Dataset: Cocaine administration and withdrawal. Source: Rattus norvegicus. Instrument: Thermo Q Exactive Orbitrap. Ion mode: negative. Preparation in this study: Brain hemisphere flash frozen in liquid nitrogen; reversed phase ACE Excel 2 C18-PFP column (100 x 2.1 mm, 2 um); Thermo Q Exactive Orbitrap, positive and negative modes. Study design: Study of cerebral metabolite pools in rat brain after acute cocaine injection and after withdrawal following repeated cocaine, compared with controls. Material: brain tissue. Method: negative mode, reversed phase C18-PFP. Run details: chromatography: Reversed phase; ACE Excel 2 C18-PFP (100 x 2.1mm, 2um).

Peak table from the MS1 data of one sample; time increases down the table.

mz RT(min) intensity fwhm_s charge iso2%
396.8 5.96 2.8e5 2 1 -
661.7 5.96 8.6e4 7 - -
646.6 5.97 4.2e5 22 1 26
367.4 5.97 1.2e5 4 - -
846.7 5.97 9.0e4 5 - -
660.6 5.97 6.5e4 7 - -
860.6 5.97 6.3e4 3 - -
965.2 5.97 5.8e4 4 1 -
872.7 5.98 9.8e4 10 - -
760.6 5.98 6.7e4 14 - -
717.6 5.98 6.4e4 14 1 -
391.2 5.99 4.4e6 2 1 5
377.1 5.99 1.1e6 2 1 4
299.3 5.99 2.3e5 2 1 16
405.3 5.99 7.8e4 2 - -
756.0 5.99 7.3e4 2 - -
754.6 5.99 7.0e4 2 - -
407.5 5.99 5.6e4 2 - -
303.3 5.99 3.8e6 2 1 4
285.3 5.99 3.1e6 2 1 3
420.7 5.99 1.7e6 2 1 5
409.0 5.99 6.9e5 2 1 7
317.2 5.99 5.6e5 2 1 3
376.4 5.99 4.8e5 2 - -
659.6 5.99 1.3e5 7 - -
849.5 5.99 1.2e5 8 1 -
91.0 5.99 8.7e4 3 - -
649.7 5.99 5.9e4 11 1 -
420.0 6.00 4.1e5 2 - -
355.4 6.00 9.7e4 2 1 -
417.3 6.01 1.1e5 2 - -
596.0 6.02 8.4e5 2 1 6
582.1 6.02 6.8e5 3 1 6
566.3 6.02 1.1e5 2 1 -
595.3 6.02 9.2e4 3 - -
435.3 6.02 7.8e4 2 1 -
665.8 6.02 6.2e4 3 1 -
352.3 6.03 4.4e5 2 - -
371.1 6.03 7.5e4 2 - -
279.3 6.03 4.7e6 2 1 -
396.7 6.03 1.7e6 2 1 5
352.9 6.03 1.4e6 2 1 3
395.9 6.03 2.5e5 3 - -
325.3 6.06 1.6e5 2 1 -
869.0 6.07 5.8e4 7 1 28
846.6 6.07 5.6e4 5 - -
887.1 6.08 1.8e5 13 - -
417.2 6.08 8.2e5 2 1 4
329.3 6.08 2.2e5 2 - -
403.0 6.08 1.8e5 2 1 -
446.5 6.08 1.8e5 3 1 7
435.1 6.08 7.6e4 2 1 12
298.4 6.08 6.9e4 3 1 -
343.3 6.08 6.2e4 3 - -
311.3 6.08 6.1e4 3 1 -
434.8 6.09 8.1e4 3 1 -
267.3 6.11 1.2e5 2 1 -
895.0 6.11 7.3e4 13 - -
848.3 6.12 1.5e5 30 - -
861.3 6.13 1.2e5 22 - -
714.5 6.16 9.2e4 9 1 28
860.7 6.16 7.7e4 4 - -
888.2 6.17 1.0e5 14 1 -
862.3 6.17 8.9e4 14 - -
925.2 6.17 9.4e4 4 1 -
872.7 6.17 7.4e4 9 - -
305.3 6.18 3.2e5 3 1 4
422.8 6.18 1.7e5 2 1 5
409.4 6.18 1.6e5 4 - -
393.3 6.18 1.2e5 2 1 6
410.4 6.18 7.2e4 3 1 8
324.4 6.18 7.0e4 3 1 -
378.9 6.19 1.2e5 2 1 -
886.4 6.19 5.5e4 4 - -
873.3 6.20 4.0e5 28 1 -
687.6 6.22 1.2e5 6 1 -
863.5 6.22 8.3e4 4 1 -
281.3 6.24 4.3e5 2 1 -
398.8 6.24 1.5e5 3 1 -
354.9 6.25 1.0e5 3 1 -
